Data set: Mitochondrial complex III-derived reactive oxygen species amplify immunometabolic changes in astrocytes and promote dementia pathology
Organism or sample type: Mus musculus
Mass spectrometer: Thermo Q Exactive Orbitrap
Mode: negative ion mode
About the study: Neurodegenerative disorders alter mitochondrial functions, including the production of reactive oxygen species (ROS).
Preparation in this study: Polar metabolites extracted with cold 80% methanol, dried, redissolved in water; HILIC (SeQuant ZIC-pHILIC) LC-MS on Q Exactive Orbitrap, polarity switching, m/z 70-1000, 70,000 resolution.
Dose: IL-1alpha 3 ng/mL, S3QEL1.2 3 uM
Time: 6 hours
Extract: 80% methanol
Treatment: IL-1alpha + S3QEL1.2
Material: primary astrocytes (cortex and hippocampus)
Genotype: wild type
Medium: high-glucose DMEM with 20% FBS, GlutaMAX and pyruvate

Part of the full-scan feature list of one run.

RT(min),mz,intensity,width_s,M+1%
13.63,625.186,5.1e4,14,-
13.63,234.914,4.5e4,23,-
13.63,122.033,3.7e4,256,-
13.63,489.935,3.5e4,13,-
13.63,554.823,3.3e4,20,-
13.63,260.016,3.3e4,18,-
13.63,276.895,3.0e4,20,-
13.63,140.012,2.9e4,60,-
13.65,243.062,3.1e4,8,-
13.67,342.929,4.2e5,18,5
13.67,361.029,1.2e5,14,-
13.67,261.073,6.9e4,11,-
13.67,115.051,3.9e4,136,-
13.67,113.061,3.9e4,271,-
13.67,296.895,3.8e4,22,-
13.69,402.011,2.4e5,15,-
13.69,445.016,1.7e5,14,-
13.69,184.977,1.7e5,10,-
13.69,96.966,9.1e4,18,-
13.69,184.973,5.6e4,21,-
13.69,263.962,3.4e4,13,-
13.69,133.041,3.3e4,256,-
13.71,457.993,1.8e5,14,-
13.71,121.041,4.1e4,18,-
13.71,184.970,3.6e4,24,-
13.71,150.056,3.3e4,181,-
13.73,139.015,1.0e5,298,-
13.73,246.062,6.3e4,15,-
13.73,905.075,4.6e4,15,-
13.73,927.056,4.5e4,11,-
13.73,184.918,3.6e4,24,-
13.73,256.236,3.6e4,65,-
13.75,184.992,1.1e5,24,-
13.75,829.080,1.0e5,16,44
13.75,402.896,6.0e4,36,-
13.75,139.999,4.3e4,212,-
13.75,247.057,4.1e4,13,-
13.75,124.052,3.6e4,75,-
13.75,851.059,3.1e4,15,-
13.75,150.020,3.0e4,202,-
